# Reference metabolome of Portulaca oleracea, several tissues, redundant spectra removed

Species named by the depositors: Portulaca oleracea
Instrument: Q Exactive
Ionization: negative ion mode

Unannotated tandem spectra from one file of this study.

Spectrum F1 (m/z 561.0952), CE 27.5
96.9589 <1.00>;
481.1382 <0.96>;
59.0125 <0.58>;
395.1378 <0.44>;
437.1486 <0.36>;
256.9969 <0.29>;
71.0126 <0.17>;
501.3073 <0.15>;
482.1418 <0.14>;
299.0070 <0.13>;
79.9560 <0.10>;
101.0232 <0.09>;
85.0282 <0.09>;
80.9640 <0.08>;
61.9871 <0.08>;
89.0232 <0.07>;
113.0237 <0.07>;
396.1409 <0.07>;
519.3173 <0.06>;
238.9866 <0.06>;
103.0025 <0.05>;
73.0280 <0.05>;
111.0077 <0.04>;
325.2018 <0.04>;
241.0023 <0.04>

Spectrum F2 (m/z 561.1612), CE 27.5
193.0499 <1.00>;
134.0363 <0.69>;
205.0500 <0.45>;
367.1031 <0.45>;
190.0264 <0.39>;
59.0125 <0.27>;
178.0262 <0.17>;
223.0606 <0.15>;
175.0391 <0.15>;
160.0157 <0.14>;
175.0030 <0.12>;
149.0599 <0.10>;
71.0125 <0.10>;
501.3067 <0.09>;
149.0234 <0.08>;
164.0469 <0.07>;
352.0797 <0.07>;
101.0232 <0.05>;
113.0232 <0.05>;
194.0533 <0.05>;
368.1069 <0.05>;
89.0231 <0.05>;
117.0334 <0.04>;
137.0234 <0.04>;
132.0208 <0.04>

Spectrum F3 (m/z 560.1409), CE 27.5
69.0333 <1.00>;
185.0085 <0.71>;
99.0076 <0.27>;
374.1241 <0.26>;
330.1346 <0.21>;
97.0283 <0.21>;
315.1116 <0.10>;
300.0870 <0.09>;
141.0182 <0.07>;
253.0498 <0.05>

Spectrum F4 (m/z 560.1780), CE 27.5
312.1242 <1.00>;
106.0651 <0.95>;
150.0550 <0.87>;
148.0520 <0.49>;
398.1081 <0.40>;
59.0125 <0.39>;
194.0459 <0.28>;
356.0985 <0.28>;
178.0502 <0.23>;
128.0343 <0.20>;
135.0441 <0.20>;
71.0125 <0.19>;
164.0706 <0.19>;
161.0235 <0.16>;
310.1084 <0.15>;
192.0660 <0.13>;
61.9871 <0.12>;
96.9588 <0.12>;
175.0396 <0.12>;
313.1274 <0.10>;
190.0504 <0.10>;
148.0408 <0.10>;
113.0232 <0.09>;
113.0342 <0.09>;
134.0360 <0.08>;
160.0152 <0.08>;
69.0333 <0.08>;
125.0232 <0.08>

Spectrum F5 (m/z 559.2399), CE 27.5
277.2171 <1.00>;
61.9870 <0.85>;
474.2621 <0.33>;
559.2399 <0.18>;
278.2205 <0.13>;
78.9577 <0.10>;
475.2644 <0.07>

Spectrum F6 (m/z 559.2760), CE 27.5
559.2756 <1.00>;
85.0282 <0.36>;
113.0233 <0.35>;
75.0075 <0.29>;
71.0125 <0.28>;
59.0125 <0.14>;
99.0076 <0.11>;
87.0075 <0.08>;
111.0077 <0.06>;
101.0232 <0.05>;
57.0332 <0.05>;
72.9918 <0.05>;
95.0127 <0.05>;
83.0126 <0.05>;
175.0241 <0.04>;
73.0282 <0.04>;
335.0625 <0.04>;
89.0232 <0.03>;
115.0027 <0.03>;
129.0184 <0.02>;
55.0176 <0.02>;
161.0449 <0.02>;
103.0023 <0.02>;
117.0181 <0.01>

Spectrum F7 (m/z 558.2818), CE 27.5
279.2328 <1.00>;
476.2776 <0.28>;
280.2362 <0.12>;
78.9577 <0.09>

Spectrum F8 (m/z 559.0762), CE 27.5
96.9589 <1.00>;
421.0444 <0.74>;
137.0235 <0.42>;
93.0333 <0.30>;
197.0448 <0.19>;
121.0285 <0.10>;
153.0548 <0.09>;
59.0125 <0.08>;
241.0020 <0.08>;
116.9274 <0.07>;
422.0471 <0.06>;
559.0751 <0.06>;
71.0125 <0.05>;
79.9560 <0.04>

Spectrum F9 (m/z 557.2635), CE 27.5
96.9589 <1.00>;
557.2631 <0.46>;
69.0332 <0.05>

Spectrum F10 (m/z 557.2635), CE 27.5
96.9589 <1.00>;
557.2631 <0.46>;
69.0332 <0.05>

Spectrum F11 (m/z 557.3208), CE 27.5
61.9870 <1.00>

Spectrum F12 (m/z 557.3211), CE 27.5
61.9870 <1.00>

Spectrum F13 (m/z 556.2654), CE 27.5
277.2172 <1.00>;
474.2623 <0.27>;
78.9578 <0.13>;
278.2211 <0.09>;
475.2665 <0.05>;
196.0377 <0.04>

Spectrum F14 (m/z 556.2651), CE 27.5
277.2172 <1.00>;
474.2623 <0.77>;
78.9578 <0.36>;
196.0375 <0.17>;
475.2650 <0.11>;
278.2209 <0.11>;
140.0108 <0.10>

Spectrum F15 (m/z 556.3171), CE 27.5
281.2485 <1.00>;
506.3249 <0.28>;
80.9639 <0.15>;
282.2522 <0.09>;
78.9577 <0.07>;
61.9870 <0.07>;
507.3284 <0.05>

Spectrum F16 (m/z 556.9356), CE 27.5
191.0189 <1.00>;
111.0076 <0.82>;
87.0075 <0.27>;
85.0282 <0.12>;
458.9579 <0.10>;
192.0220 <0.06>;
173.0078 <0.05>;
129.0182 <0.04>;
112.0110 <0.04>

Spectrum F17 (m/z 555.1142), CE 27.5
193.0499 <1.00>;
134.0363 <0.69>;
117.0334 <0.07>;
149.0599 <0.06>;
194.0532 <0.06>

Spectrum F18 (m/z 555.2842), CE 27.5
555.2842 <1.00>;
80.9639 <0.60>;
225.0069 <0.19>;
94.9796 <0.15>;
164.9854 <0.10>;
79.9561 <0.08>;
152.9855 <0.07>;
71.0126 <0.06>;
78.9846 <0.06>;
122.9747 <0.05>;
148.9904 <0.05>;
134.9748 <0.04>;
125.0234 <0.04>;
255.2325 <0.03>;
206.9963 <0.03>;
299.0441 <0.03>;
106.9796 <0.03>;
182.9964 <0.03>;
85.0282 <0.02>;
101.0231 <0.02>

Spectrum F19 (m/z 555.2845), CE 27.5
555.2839 <1.00>;
80.9639 <0.58>;
225.0069 <0.16>;
94.9797 <0.14>;
164.9852 <0.10>;
79.9560 <0.08>;
71.0125 <0.07>;
78.9847 <0.06>;
134.9746 <0.05>;
152.9852 <0.05>;
148.9902 <0.05>;
106.9796 <0.04>;
125.0231 <0.03>;
299.0448 <0.03>;
206.9965 <0.03>;
85.0283 <0.03>

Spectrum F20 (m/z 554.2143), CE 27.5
152.0708 <1.00>;
192.0658 <0.94>;
357.1454 <0.72>;
122.0600 <0.49>;
160.0395 <0.19>;
355.1298 <0.11>;
358.1488 <0.09>;
190.0503 <0.08>;
107.0365 <0.08>;
132.0443 <0.07>;
116.0496 <0.07>;
59.0125 <0.06>;
164.0708 <0.06>;
554.2119 <0.06>;
193.0692 <0.05>;
325.1187 <0.05>;
153.0743 <0.04>

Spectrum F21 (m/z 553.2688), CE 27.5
553.2684 <1.00>;
80.9639 <0.62>;
225.0069 <0.17>;
94.9796 <0.16>;
164.9854 <0.11>;
79.9560 <0.10>;
152.9852 <0.07>;
71.0125 <0.07>;
148.9904 <0.06>;
78.9846 <0.05>;
122.9746 <0.05>;
134.9747 <0.04>;
106.9796 <0.04>;
253.2168 <0.04>;
125.0234 <0.03>;
299.0441 <0.03>;
87.0074 <0.03>;
206.9957 <0.03>;
85.0282 <0.02>;
101.0232 <0.02>;
182.9962 <0.02>

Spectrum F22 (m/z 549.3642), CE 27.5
59.0125 <1.00>;
489.3433 <0.42>;
325.2380 <0.25>;
71.0126 <0.22>;
161.0448 <0.15>;
101.0231 <0.14>;
78.9578 <0.10>;
85.0282 <0.08>;
113.0233 <0.07>;
61.9871 <0.07>;
490.3466 <0.07>;
152.9950 <0.06>;
73.0282 <0.06>;
471.3314 <0.05>;
122.9840 <0.05>

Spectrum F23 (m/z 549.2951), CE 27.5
96.9589 <1.00>;
96.9681 <0.18>;
78.9578 <0.11>

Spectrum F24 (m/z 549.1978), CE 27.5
387.1660 <1.00>;
161.0235 <0.73>;
59.0125 <0.35>;
133.0285 <0.26>;
549.1992 <0.17>;
89.0232 <0.09>;
388.1692 <0.09>;
71.0126 <0.08>;
207.1022 <0.07>;
135.0442 <0.07>;
101.0232 <0.06>

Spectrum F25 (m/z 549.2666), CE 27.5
59.0125 <1.00>;
61.9870 <0.80>;
130.0864 <0.60>;
486.2711 <0.56>;
489.3350 <0.20>;
71.0126 <0.18>;
488.3311 <0.11>;
85.0282 <0.11>;
101.0234 <0.10>;
60.0159 <0.09>;
507.3467 <0.08>;
113.0233 <0.08>;
487.2724 <0.07>;
61.0168 <0.06>;
74.0234 <0.06>;
73.0281 <0.05>;
116.0341 <0.04>

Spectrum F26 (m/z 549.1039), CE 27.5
121.0284 <1.00>;
165.0184 <0.53>;
549.1037 <0.24>

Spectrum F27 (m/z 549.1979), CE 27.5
387.1658 <1.00>;
161.0235 <0.88>;
59.0125 <0.37>;
133.0285 <0.28>;
549.1977 <0.17>;
388.1689 <0.10>;
71.0125 <0.10>;
89.0232 <0.09>;
207.1019 <0.08>;
101.0231 <0.07>;
135.0442 <0.07>;
163.1118 <0.05>;
162.0268 <0.05>

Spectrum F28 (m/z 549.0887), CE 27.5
301.0351 <1.00>;
505.0987 <0.66>;
151.0027 <0.46>;
300.0275 <0.26>;
387.1432 <0.13>;
107.0127 <0.12>;
121.0284 <0.11>;
506.1024 <0.08>;
302.0385 <0.07>;
181.0499 <0.07>;
151.0391 <0.07>;
65.0019 <0.07>;
175.0030 <0.05>;
166.0263 <0.05>;
161.0233 <0.04>;
59.0125 <0.04>;
83.0127 <0.04>;
136.0157 <0.04>

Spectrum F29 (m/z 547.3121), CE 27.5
251.2012 <1.00>;
59.0125 <0.22>;
253.0927 <0.14>;
252.2049 <0.10>

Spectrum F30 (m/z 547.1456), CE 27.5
161.0235 <1.00>;
179.0342 <0.79>;
135.0441 <0.63>;
133.0285 <0.32>;
223.0605 <0.10>;
149.0233 <0.09>;
547.1442 <0.07>;
164.0470 <0.07>;
162.0270 <0.06>;
134.0369 <0.05>;
190.0263 <0.05>;
205.0500 <0.05>;
180.0376 <0.05>;
247.0613 <0.04>;
59.0125 <0.04>;
323.0772 <0.04>;
353.0873 <0.04>

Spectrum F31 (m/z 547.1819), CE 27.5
153.0183 <1.00>;
168.0419 <0.76>;
343.1183 <0.75>;
59.0125 <0.50>;
183.0655 <0.46>;
133.0648 <0.18>;
313.0715 <0.16>;
487.3275 <0.16>;
237.0763 <0.12>;
328.0949 <0.10>;
344.1220 <0.09>;
505.3380 <0.09>;
71.0126 <0.08>;
207.0290 <0.08>;
137.9949 <0.08>;
254.0424 <0.08>;
109.9996 <0.07>;
125.0234 <0.06>;
222.0525 <0.06>;
85.0283 <0.05>;
113.0234 <0.05>;
101.0233 <0.05>;
154.0218 <0.04>

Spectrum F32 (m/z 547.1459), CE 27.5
161.0235 <1.00>;
179.0342 <0.81>;
135.0441 <0.74>;
133.0285 <0.35>;
223.0607 <0.10>;
149.0234 <0.09>;
547.1445 <0.09>;
164.0469 <0.07>;
323.0767 <0.06>;
134.0370 <0.05>;
162.0271 <0.05>;
190.0263 <0.04>;
205.0501 <0.04>

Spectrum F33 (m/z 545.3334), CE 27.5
59.0125 <1.00>;
485.3118 <0.18>;
71.0126 <0.17>;
101.0232 <0.10>;
113.0233 <0.09>;
503.3229 <0.09>;
85.0282 <0.08>;
161.0447 <0.06>;
73.0282 <0.04>;
137.0962 <0.04>

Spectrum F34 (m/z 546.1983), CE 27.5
342.1343 <1.00>;
148.0519 <0.41>;
178.0501 <0.32>;
135.0442 <0.16>;
327.1107 <0.14>;
343.1377 <0.12>;
190.0503 <0.10>;
134.0361 <0.06>;
147.0442 <0.06>;
61.9871 <0.05>;
59.0125 <0.04>;
176.0341 <0.04>

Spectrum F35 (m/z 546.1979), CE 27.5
342.1344 <1.00>;
148.0519 <0.35>;
178.0501 <0.31>;
327.1111 <0.14>;
135.0441 <0.13>;
343.1378 <0.10>;
190.0501 <0.10>;
134.0362 <0.05>;
147.0441 <0.05>;
176.0345 <0.05>

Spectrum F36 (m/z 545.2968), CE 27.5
309.2070 <1.00>;
291.1966 <0.80>;
253.0927 <0.28>;
59.0125 <0.26>;
310.2104 <0.11>;
101.0233 <0.10>;
71.0125 <0.09>;
292.1998 <0.09>;
89.0232 <0.08>;
165.1275 <0.07>;
247.2069 <0.07>;
61.9870 <0.06>;
113.0234 <0.05>

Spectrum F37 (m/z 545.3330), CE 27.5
59.0125 <1.00>;
71.0125 <0.16>;
113.0233 <0.14>;
485.3116 <0.13>;
101.0232 <0.09>;
89.0231 <0.08>;
85.0282 <0.06>;
503.3226 <0.06>;
73.0282 <0.05>;
161.0447 <0.04>

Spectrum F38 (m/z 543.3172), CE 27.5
59.0125 <1.00>;
71.0125 <0.13>;
113.0233 <0.09>;
89.0232 <0.08>;
101.0232 <0.08>;
483.2953 <0.06>;
85.0282 <0.05>;
119.0339 <0.04>

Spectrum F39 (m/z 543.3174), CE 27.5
59.0125 <1.00>;
71.0125 <0.23>;
113.0233 <0.19>;
89.0232 <0.15>;
101.0232 <0.13>;
483.2965 <0.10>;
73.0282 <0.09>;
85.0282 <0.08>;
119.0339 <0.07>;
501.3069 <0.06>;
161.0446 <0.06>;
179.0554 <0.04>

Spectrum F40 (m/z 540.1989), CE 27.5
152.0708 <1.00>;
192.0659 <0.67>;
357.1456 <0.61>;
122.0601 <0.50>;
325.1194 <0.35>;
160.0395 <0.32>;
138.0550 <0.19>;
508.1717 <0.16>;
355.1296 <0.14>;
464.1822 <0.13>;
190.0503 <0.12>;
116.0494 <0.10>;
107.0364 <0.09>;
164.0710 <0.07>;
540.1990 <0.07>;
132.0444 <0.07>;
358.1486 <0.07>;
123.0316 <0.06>;
124.0395 <0.04>;
153.0746 <0.04>

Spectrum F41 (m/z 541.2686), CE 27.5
96.9589 <1.00>;
541.2686 <0.50>

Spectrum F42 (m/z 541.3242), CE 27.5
88.9868 <1.00>;
60.9917 <0.13>;
89.0231 <0.09>

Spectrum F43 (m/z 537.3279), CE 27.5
357.2644 <1.00>;
59.0125 <0.55>;
89.0232 <0.33>;
71.0125 <0.31>;
537.3286 <0.29>;
101.0232 <0.17>;
153.1275 <0.15>;
119.0340 <0.14>;
358.2677 <0.13>;
311.2592 <0.12>;
113.0233 <0.11>;
157.1225 <0.10>;
85.0282 <0.06>;
127.1118 <0.05>

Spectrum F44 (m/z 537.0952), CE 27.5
96.9589 <1.00>;
457.1383 <0.85>;
371.1378 <0.72>;
413.1484 <0.49>;
59.0125 <0.16>;
79.9560 <0.10>;
458.1413 <0.10>;
461.1909 <0.09>;
505.1808 <0.08>;
75.0074 <0.07>;
372.1399 <0.06>;
103.0023 <0.06>;
152.0707 <0.05>;
460.1869 <0.05>;
414.1519 <0.05>;
80.9639 <0.05>;
241.0020 <0.04>

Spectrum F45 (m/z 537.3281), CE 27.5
357.2643 <1.00>;
59.0125 <0.44>;
537.3282 <0.29>;
89.0231 <0.26>;
71.0125 <0.25>;
153.1275 <0.13>;
101.0232 <0.13>;
358.2678 <0.11>;
119.0338 <0.11>;
311.2592 <0.10>;
157.1225 <0.09>;
113.0231 <0.08>;
85.0282 <0.05>

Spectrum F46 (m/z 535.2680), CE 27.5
152.9949 <1.00>;
78.9577 <0.59>;
535.2667 <0.16>;
96.9683 <0.07>;
449.1945 <0.05>;
171.0056 <0.05>

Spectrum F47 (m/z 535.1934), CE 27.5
503.1671 <1.00>;
132.0446 <0.38>;
59.0125 <0.32>;
134.0602 <0.24>;
459.1772 <0.19>;
89.0232 <0.18>;
71.0126 <0.17>;
279.1139 <0.16>;
504.1703 <0.11>;
323.1037 <0.11>;
101.0233 <0.11>;
535.1945 <0.10>;
113.0232 <0.08>;
517.1832 <0.07>;
119.0339 <0.07>;
176.0321 <0.07>;
306.0768 <0.07>;
175.0396 <0.06>;
307.0791 <0.05>;
190.0505 <0.05>;
373.1010 <0.05>;
435.1769 <0.05>;
85.0283 <0.05>;
143.0454 <0.05>;
251.1193 <0.05>;
158.0604 <0.04>;
148.0398 <0.04>;
128.0345 <0.04>

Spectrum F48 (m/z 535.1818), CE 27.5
59.0125 <1.00>;
153.0548 <0.60>;
313.1080 <0.57>;
138.0312 <0.26>;
133.0648 <0.17>;
207.0656 <0.11>;
475.1617 <0.09>;
161.0233 <0.08>;
314.1110 <0.06>;
71.0126 <0.05>;
224.0325 <0.04>

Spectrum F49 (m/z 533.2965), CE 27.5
533.2963 <1.00>;
59.0125 <0.35>;
71.0125 <0.18>;
73.0282 <0.12>;
293.2121 <0.11>;
101.0232 <0.11>;
491.2855 <0.11>;
329.2331 <0.09>;
473.2742 <0.07>;
311.2226 <0.07>;
211.1334 <0.06>;
89.0232 <0.06>;
83.0126 <0.04>;
113.0232 <0.04>;
85.0282 <0.04>;
229.1441 <0.04>;
87.0075 <0.03>;
171.1017 <0.02>;
119.0337 <0.02>;
72.9919 <0.02>;
329.0668 <0.02>;
330.2366 <0.01>;
492.2883 <0.01>

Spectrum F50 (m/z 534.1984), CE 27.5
372.1452 <1.00>;
178.0502 <0.14>;
373.1484 <0.11>;
135.0443 <0.11>;
357.1219 <0.11>;
134.0364 <0.10>;
149.0600 <0.10>;
148.0520 <0.09>;
130.0864 <0.09>;
190.0503 <0.09>;
59.0125 <0.07>;
137.0234 <0.06>;
176.0341 <0.06>;
147.0444 <0.05>;
177.0421 <0.05>;
161.0237 <0.04>

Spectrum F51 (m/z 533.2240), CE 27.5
533.2238 <1.00>;
59.0125 <0.39>;
75.0074 <0.38>;
85.0282 <0.35>;
113.0233 <0.35>;
71.0125 <0.30>;
99.0075 <0.12>;
87.0074 <0.10>;
89.0231 <0.09>;
101.0232 <0.08>;
72.9918 <0.07>;
73.0282 <0.05>;
175.0242 <0.05>;
173.0445 <0.04>;
57.0332 <0.04>;
83.0126 <0.04>;
95.0126 <0.03>;
115.0024 <0.03>;
131.0338 <0.03>;
117.0183 <0.02>;
119.0341 <0.02>;
429.2125 <0.02>
